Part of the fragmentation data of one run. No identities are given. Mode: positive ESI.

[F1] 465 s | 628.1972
BEGIN PEAKS
355.070 (100.0)
223.067 (62.0)
299.066 (60.8)
285.013 (37.5)
356.076 (34.2)
359.032 (28.5)
225.046 (21.7)
371.106 (19.7)
625.039 (16.8)
300.065 (15.5)
357.073 (14.0)
73.053 (13.6)
281.055 (11.8)
149.049 (10.2)
END PEAKS

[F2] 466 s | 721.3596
BEGIN PEAKS
721.355 (100.0)
721.290 (7.1)
720.474 (4.8)
END PEAKS

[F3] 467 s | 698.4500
BEGIN PEAKS
698.454 (100.0)
87.051 (12.9)
675.449 (6.7)
203.127 (3.7)
223.065 (2.5)
355.074 (2.5)
END PEAKS

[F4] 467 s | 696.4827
BEGIN PEAKS
87.050 (100.0)
693.450 (27.1)
200.129 (20.8)
END PEAKS

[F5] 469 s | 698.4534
BEGIN PEAKS
698.454 (100.0)
87.050 (10.8)
675.457 (7.0)
203.132 (5.3)
417.237 (3.1)
676.459 (2.9)
117.095 (2.7)
END PEAKS

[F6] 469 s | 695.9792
BEGIN PEAKS
87.050 (100.0)
675.453 (69.0)
694.457 (35.3)
261.171 (29.8)
END PEAKS

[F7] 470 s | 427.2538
BEGIN PEAKS
427.254 (100.0)
213.010 (92.3)
197.015 (86.7)
229.005 (83.9)
198.995 (73.4)
214.990 (60.7)
195.000 (48.4)
265.079 (46.5)
179.005 (45.5)
180.984 (32.8)
281.073 (31.1)
247.015 (30.1)
210.995 (27.3)
196.980 (24.6)
END PEAKS

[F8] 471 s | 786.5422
BEGIN PEAKS
786.544 (100.0)
117.096 (6.2)
233.177 (4.2)
313.206 (3.3)
END PEAKS

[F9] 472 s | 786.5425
BEGIN PEAKS
786.542 (100.0)
117.095 (6.7)
175.137 (5.6)
215.148 (2.2)
389.248 (2.1)
233.177 (2.1)
81.035 (1.5)
END PEAKS

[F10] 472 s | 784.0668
BEGIN PEAKS
117.096 (100.0)
175.136 (66.0)
233.179 (41.0)
291.222 (38.6)
186.128 (29.4)
255.163 (21.4)
331.219 (18.9)
447.292 (18.9)
END PEAKS

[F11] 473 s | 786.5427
BEGIN PEAKS
786.543 (100.0)
175.138 (5.1)
117.096 (4.7)
233.178 (3.9)
186.127 (2.5)
313.198 (2.2)
291.215 (1.9)
389.249 (1.5)
215.149 (1.4)
784.063 (1.0)
273.192 (0.9)
284.816 (0.9)
487.334 (0.9)
244.170 (0.8)
END PEAKS

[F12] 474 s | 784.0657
BEGIN PEAKS
117.097 (100.0)
175.134 (90.5)
233.178 (55.0)
389.256 (34.2)
186.130 (31.0)
291.219 (26.6)
176.139 (19.0)
331.209 (16.7)
END PEAKS

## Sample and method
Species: Staphylococcus aureus
Acquired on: maXis
Preparation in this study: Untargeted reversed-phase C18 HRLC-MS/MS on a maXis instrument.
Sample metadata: medium: CA-MHB; method: RP-C18 untargeted HRLC-MS/MS, maXis
Project: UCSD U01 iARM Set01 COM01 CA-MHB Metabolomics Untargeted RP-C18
